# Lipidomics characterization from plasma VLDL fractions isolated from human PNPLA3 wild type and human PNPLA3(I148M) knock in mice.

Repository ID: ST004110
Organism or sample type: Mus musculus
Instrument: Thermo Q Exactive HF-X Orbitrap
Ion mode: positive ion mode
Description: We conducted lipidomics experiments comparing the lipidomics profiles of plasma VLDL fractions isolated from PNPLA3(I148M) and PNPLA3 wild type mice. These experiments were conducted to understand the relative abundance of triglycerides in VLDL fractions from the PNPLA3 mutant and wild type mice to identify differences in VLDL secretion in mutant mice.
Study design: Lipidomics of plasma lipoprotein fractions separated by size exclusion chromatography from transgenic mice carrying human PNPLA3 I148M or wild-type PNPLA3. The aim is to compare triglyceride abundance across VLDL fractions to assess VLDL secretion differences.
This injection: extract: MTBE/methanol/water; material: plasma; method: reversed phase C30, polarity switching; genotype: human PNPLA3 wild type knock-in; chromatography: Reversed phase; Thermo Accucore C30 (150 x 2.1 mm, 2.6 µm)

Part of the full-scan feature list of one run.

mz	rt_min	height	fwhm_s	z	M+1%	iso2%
222.171	23.45	1.3e5	5	-	-	-
440.385	23.45	1.3e5	20	-	-	-
381.340	23.46	1.7e5	15	-	-	-
278.160	23.46	1.6e5	6	-	-	-
249.133	23.46	1.6e5	32	-	-	-
224.877	23.46	1.5e5	6	-	-	-
273.131	23.46	1.3e5	5	-	-	-
288.130	23.47	2.0e5	12	-	-	-
255.218	23.47	1.7e5	49	-	-	-
990.866	23.49	2.3e5	144	-	-	-
258.156	23.49	1.9e5	17	-	-	-
294.155	23.49	1.8e5	24	-	-	-
1155.155	23.49	1.8e5	26	-	-	-
272.186	23.49	1.5e5	36	-	-	-
341.230	23.49	1.4e5	14	-	-	-
561.573	23.49	1.2e5	7	-	-	-
279.106	23.50	3.6e5	239	-	-	-
573.900	23.50	3.0e5	21	-	-	-
220.106	23.50	2.1e5	19	-	-	-
257.136	23.50	1.8e5	55	-	-	-
937.005	23.50	1.6e5	51	-	-	-
293.197	23.50	1.4e5	20	-	-	-
413.324	23.50	1.3e5	10	-	-	-
249.096	23.50	1.3e5	3	-	-	-
231.120	23.52	2.3e5	148	-	-	-
263.081	23.52	2.0e5	145	-	-	-
329.157	23.52	1.8e5	36	-	-	-
859.763	23.52	1.7e5	10	-	-	-
989.863	23.53	3.1e5	145	-	-	-
432.281	23.53	1.9e5	66	-	-	-
815.717	23.53	1.7e5	41	-	-	-
320.146	23.53	1.6e5	14	-	-	-
243.019	23.53	1.5e5	11	-	-	-
563.534	23.53	1.5e5	22	-	-	-
263.187	23.53	1.5e5	18	-	-	-
297.192	23.53	1.5e5	15	-	-	-
214.217	23.55	1.5e5	13	-	-	-
325.260	23.55	1.4e5	34	-	-	-
744.674	23.56	2.2e5	142	-	-	-
240.153	23.56	1.5e5	10	-	-	-
252.108	23.56	1.4e5	25	-	-	-
946.916	23.58	1.5e5	6	-	-	-
364.305	23.58	1.4e5	4	-	-	-
380.277	23.58	1.2e5	9	-	-	-
210.099	23.59	2.1e5	129	-	-	-
407.335	23.59	1.8e5	12	-	-	-
947.917	23.59	1.6e5	7	-	-	-
224.150	23.59	1.6e5	7	-	-	-
875.756	23.59	1.5e5	15	-	-	-
216.159	23.59	1.3e5	11	-	-	-
323.244	23.59	1.2e5	10	-	-	-
207.085	23.61	3.8e5	149	-	-	-
329.157	23.61	1.8e5	11	-	-	-
420.332	23.61	1.4e5	16	-	-	-
224.875	23.62	1.5e5	13	-	-	-
547.289	23.64	2.1e5	48	-	-	-
245.136	23.64	1.6e5	4	-	-	-
264.181	23.64	1.5e5	27	-	-	-
361.233	23.64	1.3e5	11	-	-	-
273.131	23.64	1.3e5	11	-	-	-
212.195	23.64	1.2e5	13	-	-	-
659.605	23.65	2.7e5	36	-	-	-
313.198	23.65	2.1e5	47	-	-	-
577.570	23.65	1.6e5	10	-	-	-
288.253	23.65	1.5e5	10	-	-	-
726.611	23.66	3.3e5	146	-	-	-
304.121	23.66	1.9e5	65	-	-	-
1077.162	23.66	1.6e5	6	-	-	-
311.183	23.66	1.5e5	10	-	-	-
496.385	23.68	1.6e5	32	-	-	-
993.068	23.69	2.5e5	187	-	-	-
207.149	23.69	1.8e5	20	-	-	-
313.996	23.69	1.7e5	17	-	-	-
276.157	23.69	1.6e5	14	-	-	-
213.171	23.69	1.4e5	8	-	-	-
283.070	23.69	1.3e5	7	-	-	-
509.475	23.69	1.2e5	5	-	-	-
240.145	23.71	1.7e5	25	-	-	-
332.149	23.71	1.6e5	25	-	-	-
414.270	23.71	1.5e5	6	-	-	-
791.690	23.71	1.4e5	7	-	-	-
277.202	23.71	1.4e5	7	-	-	-
341.193	23.72	2.0e5	5	-	-	-
357.152	23.72	1.9e5	19	-	-	-
254.161	23.72	1.6e5	12	-	-	-
600.469	23.72	1.5e5	5	-	-	-
966.040	23.72	1.5e5	11	-	-	-
466.376	23.74	1.5e5	19	-	-	-
362.303	23.74	1.3e5	6	-	-	-
798.721	23.75	1.2e5	8	-	-	-
533.541	23.77	2.1e5	26	-	-	-
242.125	23.77	1.5e5	25	-	-	-
295.152	23.77	1.3e5	12	-	-	-
329.245	23.77	1.2e5	10	-	-	-
1098.090	23.78	3.2e5	103	-	-	-
440.314	23.78	1.9e5	38	-	-	-
537.506	23.78	1.8e5	18	-	-	-
765.719	23.78	1.7e5	4	-	-	-
689.644	23.78	1.6e5	13	-	-	-
211.144	23.78	1.5e5	12	-	-	-
